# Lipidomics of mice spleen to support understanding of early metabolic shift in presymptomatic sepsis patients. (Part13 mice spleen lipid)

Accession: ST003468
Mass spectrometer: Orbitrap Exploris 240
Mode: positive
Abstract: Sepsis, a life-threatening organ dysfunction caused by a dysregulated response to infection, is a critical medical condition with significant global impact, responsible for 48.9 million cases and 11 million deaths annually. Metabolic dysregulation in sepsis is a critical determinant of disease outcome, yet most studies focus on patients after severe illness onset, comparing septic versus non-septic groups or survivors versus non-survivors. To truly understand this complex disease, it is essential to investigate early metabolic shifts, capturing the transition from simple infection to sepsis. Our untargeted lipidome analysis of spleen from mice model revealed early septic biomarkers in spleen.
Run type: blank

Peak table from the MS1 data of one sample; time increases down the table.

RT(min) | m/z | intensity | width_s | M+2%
14.78 | 1472.339 | 8.4e5 | 11 | -
14.78 | 715.546 | 5.8e5 | 4 | -
14.78 | 625.577 | 5.3e5 | 4 | -
14.78 | 807.755 | 3.5e5 | 5 | -
14.78 | 705.518 | 3.3e5 | 4 | -
14.78 | 1298.284 | 1.7e5 | 3 | -
14.78 | 783.533 | 1.5e5 | 3 | -
14.78 | 564.359 | 1.4e5 | 12 | -
14.79 | 607.566 | 1.5e6 | 4 | 9
14.79 | 684.650 | 1.2e6 | 4 | -
14.79 | 670.634 | 8.8e5 | 4 | -
14.79 | 341.305 | 8.0e5 | 4 | -
14.79 | 1309.386 | 4.7e5 | 3 | 82
14.79 | 1374.381 | 3.9e5 | 5 | -
14.79 | 698.666 | 3.8e5 | 4 | -
14.79 | 1288.104 | 3.5e5 | 3 | -
14.79 | 1426.447 | 3.5e5 | 3 | -
14.79 | 709.525 | 3.3e5 | 5 | -
14.79 | 1308.385 | 3.2e5 | 3 | -
14.79 | 732.539 | 2.6e5 | 5 | -
14.79 | 1424.445 | 2.1e5 | 5 | -
14.79 | 777.516 | 2.0e5 | 3 | -
14.79 | 1044.244 | 1.8e5 | 5 | -
14.79 | 950.323 | 1.5e5 | 3 | -
14.80 | 1465.230 | 5.8e5 | 11 | -
14.80 | 1487.264 | 3.2e5 | 8 | -
14.81 | 1150.325 | 3.2e5 | 3 | -
14.81 | 812.697 | 1.8e5 | 4 | -
14.82 | 892.279 | 2.7e5 | 4 | 86
14.82 | 426.343 | 1.7e5 | 232 | -
14.83 | 1234.323 | 2.9e5 | 5 | -
14.83 | 913.746 | 1.9e5 | 5 | -
14.83 | 648.463 | 1.6e5 | 9 | -
14.83 | 724.042 | 1.5e5 | 12 | -
14.84 | 1368.183 | 2.0e6 | 3 | -
14.84 | 1424.246 | 1.2e6 | 4 | -
14.84 | 1250.234 | 8.7e5 | 4 | 75
14.84 | 1284.326 | 4.4e5 | 6 | 74
14.84 | 1308.305 | 4.0e5 | 4 | -
14.84 | 759.568 | 3.5e5 | 5 | -
14.84 | 1213.289 | 3.0e5 | 5 | -
14.84 | 1273.241 | 2.5e5 | 7 | -
14.84 | 892.542 | 2.4e5 | 45 | -
14.84 | 1176.212 | 2.1e5 | 7 | -
14.84 | 1185.310 | 1.9e5 | 3 | -
14.84 | 304.896 | 1.6e5 | 18 | -
14.84 | 690.501 | 1.5e5 | 10 | -
14.84 | 1227.222 | 1.5e5 | 4 | -
14.84 | 672.411 | 1.5e5 | 70 | -
14.84 | 656.401 | 1.5e5 | 49 | -
14.86 | 1304.427 | 1.4e6 | 4 | 98
14.86 | 1290.420 | 1.1e6 | 4 | -
14.86 | 1159.184 | 8.3e5 | 4 | 101
14.86 | 1263.586 | 7.3e5 | 4 | -
14.86 | 1249.234 | 6.7e5 | 4 | -
14.86 | 1263.197 | 5.2e5 | 3 | -
14.86 | 1303.421 | 4.6e5 | 4 | -
14.86 | 1430.347 | 3.8e5 | 4 | 55
14.86 | 1251.332 | 3.7e5 | 7 | -
14.86 | 1289.405 | 3.5e5 | 3 | -
14.86 | 359.029 | 3.3e5 | 5 | -
14.86 | 802.389 | 3.3e5 | 3 | -
14.86 | 908.791 | 2.9e5 | 5 | -
14.86 | 1486.256 | 2.6e5 | 7 | -
14.86 | 1428.351 | 2.5e5 | 5 | -
14.86 | 758.222 | 2.3e5 | 36 | -
14.86 | 752.561 | 2.1e5 | 25 | -
14.86 | 555.177 | 2.1e5 | 18 | -
14.86 | 1454.438 | 2.0e5 | 5 | -
14.86 | 1203.230 | 1.9e5 | 3 | -
14.86 | 810.602 | 1.9e5 | 20 | -
14.86 | 429.089 | 1.7e5 | 5 | -
14.86 | 1330.320 | 1.7e5 | 4 | -
14.86 | 908.552 | 1.6e5 | 24 | -
14.86 | 909.258 | 1.6e5 | 5 | -
14.86 | 571.460 | 1.5e5 | 6 | -
14.87 | 1327.321 | 1.4e6 | 6 | -
14.87 | 996.309 | 4.1e5 | 4 | 90
14.87 | 1459.323 | 3.4e5 | 3 | -
14.87 | 1488.264 | 2.7e5 | 6 | -
14.87 | 1410.303 | 2.6e5 | 3 | -
14.87 | 1187.306 | 2.6e5 | 3 | -
14.87 | 521.327 | 1.8e5 | 9 | -
14.87 | 285.010 | 1.7e5 | 4 | -
14.87 | 701.525 | 1.5e5 | 3 | -
14.87 | 1298.283 | 1.5e5 | 5 | -
14.87 | 638.692 | 1.5e5 | 3 | -
14.87 | 1409.308 | 1.5e5 | 3 | -
14.87 | 1274.223 | 1.5e5 | 8 | -
14.87 | 1418.373 | 1.5e5 | 11 | -
14.88 | 1204.347 | 4.7e5 | 4 | -
14.88 | 1466.228 | 3.3e5 | 11 | -
14.88 | 1353.252 | 2.8e5 | 7 | 85
14.88 | 720.538 | 2.0e5 | 17 | -
14.88 | 608.385 | 1.5e5 | 8 | -
14.89 | 1278.332 | 1.7e6 | 4 | -
14.89 | 1036.341 | 6.8e5 | 3 | -
14.89 | 1334.395 | 6.1e5 | 3 | -
14.89 | 268.978 | 2.3e5 | 4 | -
14.90 | 1037.342 | 7.6e5 | 4 | 54
14.90 | 1482.383 | 2.5e5 | 3 | -
14.90 | 1484.382 | 2.1e5 | 3 | -
14.90 | 916.755 | 1.9e5 | 3 | -
14.90 | 689.569 | 1.6e5 | 16 | -
14.91 | 684.614 | 4.6e5 | 14 | -
14.91 | 1416.375 | 4.3e5 | 10 | -
14.91 | 740.676 | 1.8e5 | 3 | -
14.91 | 1130.294 | 1.5e5 | 3 | 107
14.92 | 1158.363 | 3.8e5 | 3 | 97
14.92 | 919.298 | 3.3e5 | 3 | -
14.93 | 918.299 | 3.6e5 | 3 | -
14.94 | 1336.246 | 3.5e5 | 4 | 86
14.95 | 744.654 | 2.2e6 | 8 | 15
14.95 | 738.550 | 1.3e6 | 20 | 21
14.95 | 732.617 | 1.2e6 | 6 | 17
14.95 | 800.716 | 6.2e5 | 6 | 21
14.95 | 786.701 | 4.8e5 | 7 | -
14.95 | 788.678 | 4.6e5 | 8 | -
14.95 | 753.546 | 4.5e5 | 5 | 23
14.95 | 996.308 | 2.4e5 | 3 | -
14.95 | 757.648 | 2.1e5 | 7 | -
14.95 | 1350.258 | 1.6e5 | 4 | -
14.95 | 778.916 | 1.4e5 | 7 | -
14.97 | 907.299 | 2.7e5 | 3 | -
14.97 | 906.299 | 2.6e5 | 3 | -
14.97 | 908.297 | 2.5e5 | 3 | -
14.97 | 847.293 | 1.5e5 | 7 | -
14.98 | 1146.326 | 1.5e6 | 5 | 105
14.98 | 1203.393 | 3.2e5 | 4 | 65
14.98 | 1202.391 | 2.5e5 | 3 | -
14.98 | 1136.555 | 2.0e5 | 3 | 69
14.98 | 709.516 | 1.8e5 | 54 | -
14.98 | 1394.366 | 1.6e5 | 4 | -
14.99 | 1458.331 | 5.9e5 | 17 | -
14.99 | 1338.303 | 3.3e5 | 5 | -
14.99 | 1246.394 | 1.9e5 | 3 | -
15.00 | 1274.429 | 4.8e5 | 3 | -
15.00 | 1448.400 | 3.1e5 | 4 | -
15.00 | 1247.396 | 2.4e5 | 3 | 57
15.00 | 1260.397 | 1.9e5 | 3 | -
15.01 | 1382.398 | 2.7e5 | 3 | -
15.01 | 1460.326 | 2.1e5 | 14 | -
15.01 | 1440.303 | 1.6e5 | 6 | -
15.04 | 953.765 | 4.9e5 | 3 | -
15.04 | 1305.312 | 2.9e5 | 5 | -
15.04 | 1441.302 | 1.6e5 | 16 | -
15.05 | 1040.282 | 1.1e6 | 3 | 102
15.05 | 1454.329 | 6.8e5 | 17 | -
15.05 | 620.707 | 4.9e5 | 4 | -
15.05 | 953.263 | 2.2e5 | 5 | -
15.07 | 1138.442 | 2.9e5 | 3 | 91
15.07 | 1098.338 | 2.2e5 | 3 | -
15.08 | 1296.350 | 5.5e5 | 11 | -
15.08 | 1337.625 | 4.2e5 | 3 | -
15.08 | 1337.243 | 4.0e5 | 3 | -
15.08 | 1261.326 | 2.9e5 | 3 | -
15.08 | 1353.420 | 2.6e5 | 4 | -
15.08 | 750.557 | 1.8e5 | 20 | -
15.08 | 1363.429 | 1.7e5 | 3 | -
15.08 | 832.504 | 1.4e5 | 17 | -
15.08 | 527.435 | 1.4e5 | 31 | -
15.09 | 1364.437 | 9.3e5 | 3 | -
15.09 | 1378.445 | 8.8e5 | 4 | -
15.09 | 1298.346 | 8.4e5 | 9 | 33
15.09 | 804.738 | 4.8e5 | 3 | -
15.09 | 1337.201 | 4.5e5 | 3 | 73
15.09 | 1377.445 | 3.9e5 | 4 | -
15.09 | 355.070 | 3.5e5 | 3 | -
15.09 | 359.029 | 3.0e5 | 3 | -
15.09 | 804.234 | 2.8e5 | 3 | -
15.09 | 1259.322 | 2.1e5 | 3 | -
15.09 | 1294.366 | 1.9e5 | 17 | -
15.09 | 630.194 | 1.7e5 | 42 | -
15.09 | 268.978 | 1.7e5 | 3 | -
15.09 | 1323.387 | 1.6e5 | 3 | -
15.10 | 1339.306 | 1.2e6 | 15 | 74
15.10 | 920.312 | 5.8e5 | 3 | 66
15.10 | 1459.329 | 3.4e5 | 15 | -
15.10 | 1405.261 | 3.2e5 | 15 | -
15.10 | 1394.373 | 2.9e5 | 6 | -
15.11 | 1457.328 | 8.6e5 | 17 | -
15.11 | 1306.312 | 2.9e5 | 11 | 41
15.12 | 1251.249 | 1.5e6 | 7 | 39
15.12 | 1278.367 | 3.8e5 | 3 | -
15.12 | 1408.415 | 2.9e5 | 3 | -
15.13 | 1352.344 | 9.1e5 | 3 | -
15.13 | 1304.314 | 2.2e5 | 10 | -
15.14 | 543.340 | 1.4e5 | 9 | -
15.15 | 1248.250 | 1.6e6 | 6 | -
15.15 | 1232.384 | 2.0e5 | 3 | -
15.17 | 1190.283 | 1.9e5 | 5 | -
15.18 | 1110.360 | 6.3e5 | 3 | 96
15.18 | 1489.320 | 4.3e5 | 33 | -
15.18 | 1097.325 | 1.7e5 | 3 | -
15.18 | 1096.324 | 1.4e5 | 4 | -
15.19 | 1492.314 | 2.9e5 | 37 | -
15.19 | 1211.572 | 1.8e5 | 3 | -
15.19 | 1447.370 | 1.6e5 | 9 | -
15.20 | 990.273 | 2.5e5 | 4 | -
15.21 | 1038.357 | 1.6e6 | 3 | 89
